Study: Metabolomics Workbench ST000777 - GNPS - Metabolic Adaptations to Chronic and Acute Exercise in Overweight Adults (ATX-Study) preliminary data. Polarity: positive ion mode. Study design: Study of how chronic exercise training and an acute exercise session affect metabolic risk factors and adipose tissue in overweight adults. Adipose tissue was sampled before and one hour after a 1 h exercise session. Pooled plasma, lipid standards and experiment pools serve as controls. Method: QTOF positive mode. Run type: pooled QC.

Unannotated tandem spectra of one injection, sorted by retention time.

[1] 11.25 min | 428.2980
428.3002 100
102.1288 64
271.1561 20
88.1149 9
133.0912 4
177.1072 4
103.0398 3
165.0880 3
121.0640 3
247.8945 3
100.1145 3
147.0791 2

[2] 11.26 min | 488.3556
471.3355 100
359.2073 67
165.0921 15
277.2243 9
368.0250 4

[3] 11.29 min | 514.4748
88.1122 100
514.4809 58
479.2591 19
135.1035 10

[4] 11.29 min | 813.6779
813.6801 100
184.0719 33
795.6509 1

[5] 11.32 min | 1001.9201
1001.9181 100
704.6678 10
702.6305 8
702.6559 8
601.5251 5
604.5262 5
603.5286 5
602.5194 3
837.7068 3
728.6509 2
59.0599 2
576.4954 1

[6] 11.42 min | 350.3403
350.3434 100
297.9082 15
88.1144 13
315.1781 10
333.0004 9
267.1490 9
254.9950 8
314.9304 8
315.9202 7
196.1446 6
332.9428 5
263.1465 5
213.0981 3
332.9635 3
308.1949 3
100.1136 3
180.1100 2
333.1889 2
115.0826 2
112.0753 2
102.1240 2
101.0599 2

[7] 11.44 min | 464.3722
447.1154 100
464.3701 77
431.0781 64
343.0195 58
74.0990 58
341.0223 45
88.1118 39
223.0653 23
429.1076 21
363.1391 19
381.2090 15
429.0793 13
147.0584 12
342.0230 5

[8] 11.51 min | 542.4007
542.4032 100
507.3304 45
88.1117 20
225.0074 19
525.4158 8
422.0902 5
235.0215 5
540.5558 5
235.0418 4
525.3582 3
374.9606 3
253.0297 2

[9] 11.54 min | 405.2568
405.2583 100
278.9981 14
256.9696 10
344.9399 5
240.9188 1

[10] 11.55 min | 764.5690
764.5681 100
579.5355 20
102.1284 13
617.1869 6
579.4919 3
449.2794 3
327.2874 2

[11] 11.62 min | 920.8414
920.8495 100
623.5753 78
647.5770 27
369.3540 12
835.6606 11
647.6351 10
621.6154 7
575.4993 5
835.5960 4
903.8588 4
623.5047 3
577.5234 3
619.6076 3
917.9355 3
535.4654 3
367.3300 3

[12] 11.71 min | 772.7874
772.7945 100
755.7684 75
475.5244 42
184.0728 17
571.6172 6
643.6288 4
279.2373 4
492.5499 4
501.5289 4
657.6627 3
125.1324 3
492.5727 3
97.1031 3
298.2752 2
